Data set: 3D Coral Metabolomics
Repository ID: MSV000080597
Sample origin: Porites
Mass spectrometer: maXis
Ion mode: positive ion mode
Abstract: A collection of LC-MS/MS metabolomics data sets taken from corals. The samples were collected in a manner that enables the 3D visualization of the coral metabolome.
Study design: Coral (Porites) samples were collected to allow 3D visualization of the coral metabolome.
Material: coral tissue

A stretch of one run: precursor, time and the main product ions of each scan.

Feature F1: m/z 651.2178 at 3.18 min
strong (>30%): 337.105 338.107
medium (5-30%): 125.107 477.206 184.114 239.057 447.012 485.878 86.096 466.005

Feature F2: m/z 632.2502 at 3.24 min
strong (>30%): 249.099 221.103 380.141
medium (5-30%): 250.097 176.081 286.135 467.171 361.152 253.119 110.071

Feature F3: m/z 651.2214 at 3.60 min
strong (>30%): 337.103
medium (5-30%): 338.109 335.148 375.920 304.165 144.070 391.125 233.107 275.104 356.097

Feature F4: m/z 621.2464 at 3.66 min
strong (>30%): 560.342 561.345 250.117 337.105
medium (5-30%): 602.476 323.152 601.467 310.171 219.151 349.156

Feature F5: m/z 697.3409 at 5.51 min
strong (>30%): 697.336
medium (5-30%): 363.212 389.224 349.191 337.104 212.947 357.204 391.237 109.106 377.185

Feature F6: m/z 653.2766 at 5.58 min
strong (>30%): 337.105 653.278 651.281 221.117 338.110
medium (5-30%): 190.103 437.191 192.103 241.114 345.173

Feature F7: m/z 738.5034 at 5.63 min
strong (>30%): 738.501
medium (5-30%): 391.247 273.152 347.163 337.187 425.195 437.202 135.123 419.070 638.113

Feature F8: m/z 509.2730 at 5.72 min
strong (>30%): 509.273
medium (5-30%): 183.082 507.443 507.298 185.041 253.053 266.115 253.208 159.822 162.137

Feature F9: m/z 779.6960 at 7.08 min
strong (>30%): 779.695 761.682 702.646 762.692 763.688
medium (5-30%): 660.631 703.637 199.153 617.276 661.656

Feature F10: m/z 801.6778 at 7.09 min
strong (>30%): 801.676
medium (5-30%): 486.404 655.727 492.279 485.388 270.939 377.262 415.245 448.321 409.192

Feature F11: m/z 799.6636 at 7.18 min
strong (>30%): 799.664
medium (5-30%): 403.283 519.247 213.112 309.181 212.970 333.906 337.109 473.065 202.070

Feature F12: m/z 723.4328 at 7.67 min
strong (>30%): 373.211
medium (5-30%): 374.215 723.441 719.426 395.256 140.047 313.196 145.107 254.094 385.071

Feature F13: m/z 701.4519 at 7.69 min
strong (>30%): 373.211
medium (5-30%): 374.216 337.102 97.068 257.120 138.904 201.178 279.198 157.095 390.276

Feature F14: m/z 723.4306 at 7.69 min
strong (>30%): 373.212
medium (5-30%): 513.267 374.213 365.134 337.104 387.270 99.052 551.443 719.469 201.020

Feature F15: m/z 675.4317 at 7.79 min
strong (>30%): 349.213 350.213
medium (5-30%): 365.134 371.255 357.250 334.237 675.424 333.238 338.109 660.554

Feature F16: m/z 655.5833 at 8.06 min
strong (>30%): 339.287
medium (5-30%): 340.291 351.227 337.107 352.232 338.107
weak (<5%): 337.268 345.210 339.111 55.987

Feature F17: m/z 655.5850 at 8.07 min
strong (>30%): 339.288 337.105 340.289
medium (5-30%): 351.226 339.105 337.274 338.110 339.209 359.263 341.302

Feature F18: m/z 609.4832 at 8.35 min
strong (>30%): 327.226
medium (5-30%): 328.227 590.335 383.928 125.069 511.314 223.880 324.074 113.057 138.906

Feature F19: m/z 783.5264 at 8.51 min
strong (>30%): 403.258
medium (5-30%): 404.265 289.214 337.106 403.309 405.277 397.119 457.076 198.083 406.262

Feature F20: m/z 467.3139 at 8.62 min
strong (>30%): 467.312
medium (5-30%): 109.101 149.138 337.100 398.138 205.087 407.272 135.872 168.073 385.223

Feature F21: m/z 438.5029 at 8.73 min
strong (>30%): 438.503
medium (5-30%): 242.279 137.063 141.003 136.051 109.105 81.070 337.103 125.062 385.815

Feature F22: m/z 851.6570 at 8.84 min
strong (>30%): 437.322 439.327
medium (5-30%): 438.326 337.099 399.314 808.011 454.318 379.234 590.234 388.977

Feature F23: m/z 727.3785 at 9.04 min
strong (>30%): 337.106 338.108
medium (5-30%): 413.275 451.347 237.027 639.490 319.212 433.277 141.159 143.086

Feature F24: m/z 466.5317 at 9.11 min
strong (>30%): 466.535
medium (5-30%): 122.073 147.118 150.096 231.060 387.203 182.049 294.133 98.071 117.093

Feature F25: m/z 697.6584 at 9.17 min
strong (>30%): 360.324
medium (5-30%): 361.329 362.322 107.967 339.117 280.165 337.180 314.298 318.704 302.825

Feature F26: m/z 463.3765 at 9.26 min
strong (>30%): 139.082 348.219 183.062 313.101 223.250 267.014 113.059 105.074 461.455 124.083

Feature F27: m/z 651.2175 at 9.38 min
strong (>30%): 337.105 338.107
medium (5-30%): 151.018 283.258 410.170 230.140 467.547 149.960 175.003 182.895

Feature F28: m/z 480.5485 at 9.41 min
strong (>30%): 480.550
medium (5-30%): 337.104 419.343 242.286 156.993 85.102 135.081 198.007 338.108 477.433

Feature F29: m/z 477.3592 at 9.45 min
strong (>30%): 259.212 107.967 467.122 283.914 309.101 460.324 165.049 156.140 348.835 165.102

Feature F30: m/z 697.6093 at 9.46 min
strong (>30%): 697.608 337.105 178.110
medium (5-30%): 104.107 100.086 156.043 253.107 389.233 311.159 219.135

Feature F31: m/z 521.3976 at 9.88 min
strong (>30%): 521.395
medium (5-30%): 107.968 519.264 106.994 403.228 375.085 152.964 387.454 121.102 134.991

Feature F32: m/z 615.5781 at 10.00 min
strong (>30%): 615.580
medium (5-30%): 223.096 311.141 469.324 195.102 202.861 225.104 123.945 174.950 198.863

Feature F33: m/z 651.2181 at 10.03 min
strong (>30%): 337.107
medium (5-30%): 338.115 339.110 193.980 383.819 537.274 365.132 213.080 253.185 379.176

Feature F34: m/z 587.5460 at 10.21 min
strong (>30%): 587.547
medium (5-30%): 242.843 195.012 151.148 585.251 104.005 159.102 145.016 181.090 239.121

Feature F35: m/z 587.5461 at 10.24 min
strong (>30%): 587.549
medium (5-30%): 144.082 107.969 257.148 311.152 184.890 310.836 158.946 320.841 127.078

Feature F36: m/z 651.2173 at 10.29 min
strong (>30%): 337.107 338.105
medium (5-30%): 219.141 278.189 269.087 264.852 614.288 342.159 649.455 341.155

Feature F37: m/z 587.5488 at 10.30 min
strong (>30%): 587.549
medium (5-30%): 211.102 80.945 227.104 181.088 174.100 326.319
weak (<5%): 147.016 274.129 374.107

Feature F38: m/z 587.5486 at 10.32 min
strong (>30%): 587.549
medium (5-30%): 147.013
weak (<5%): 279.102 167.144 239.156 397.195 179.188 141.058 215.032 197.085

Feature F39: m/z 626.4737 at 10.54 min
strong (>30%): 558.486 559.484
medium (5-30%): 559.537 309.129 560.497 309.167 99.080 308.818 558.378 347.393

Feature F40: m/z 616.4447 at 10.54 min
strong (>30%): 558.484 559.493
medium (5-30%): 123.083 559.558 560.496 195.037 85.026 251.128 170.118 225.170

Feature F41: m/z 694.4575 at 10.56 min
strong (>30%): 558.484
medium (5-30%): 559.489 237.106 287.209 587.585 176.067 190.025 447.198 301.183 187.088

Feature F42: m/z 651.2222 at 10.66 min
strong (>30%): 337.109
medium (5-30%): 338.104 267.203 339.103 104.007 120.991 233.922 438.819 356.841 286.994

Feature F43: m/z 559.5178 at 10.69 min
strong (>30%): 559.519 557.439
medium (5-30%): 337.101 362.935 519.365 304.814 298.985 233.080 95.088 132.989

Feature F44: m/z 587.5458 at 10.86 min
strong (>30%): 587.546
medium (5-30%): 337.116 161.018 371.267 347.363 124.086 137.054 224.127 178.909 310.847

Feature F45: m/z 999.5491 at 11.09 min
strong (>30%): 337.106
medium (5-30%): 338.106 685.427 339.111 209.089 334.303 686.439
weak (<5%): 395.173 413.474 172.044

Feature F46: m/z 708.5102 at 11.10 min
strong (>30%): 607.391 551.332 663.450 608.395 552.327 495.267
medium (5-30%): 496.275 609.400 664.460 171.995

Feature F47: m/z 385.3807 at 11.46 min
strong (>30%): 324.327
medium (5-30%): 109.106 123.083 292.169 325.323 84.043 279.214 307.188 279.111 187.110

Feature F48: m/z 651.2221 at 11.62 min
strong (>30%): 337.105
medium (5-30%): 216.925 226.953 338.114 132.994 188.991 579.352 647.442 298.977 195.973

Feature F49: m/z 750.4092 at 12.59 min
strong (>30%): 709.384 711.385 712.382
medium (5-30%): 710.391 216.925 510.569 352.900 307.932 713.385 190.020

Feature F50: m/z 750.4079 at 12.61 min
strong (>30%): 709.379 711.383 710.380
medium (5-30%): 712.378 712.420 510.564 104.995 265.934 216.925 124.090

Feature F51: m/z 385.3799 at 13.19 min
strong (>30%): 324.325
medium (5-30%): 325.329 147.053 262.090 90.983 189.133 332.136 365.156 112.898 383.286

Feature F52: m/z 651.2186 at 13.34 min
strong (>30%): 337.108
medium (5-30%): 338.102 308.025 338.137 549.908 366.149 605.011 131.073 564.883 320.880

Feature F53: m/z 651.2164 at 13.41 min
strong (>30%): 337.103
medium (5-30%): 338.107 589.779 194.934 569.048 284.943 430.863 522.913 82.950 405.929

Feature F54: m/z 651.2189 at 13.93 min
strong (>30%): 337.102
medium (5-30%): 338.109 404.897 209.095 371.888 316.900 323.184 478.711 544.774 302.925
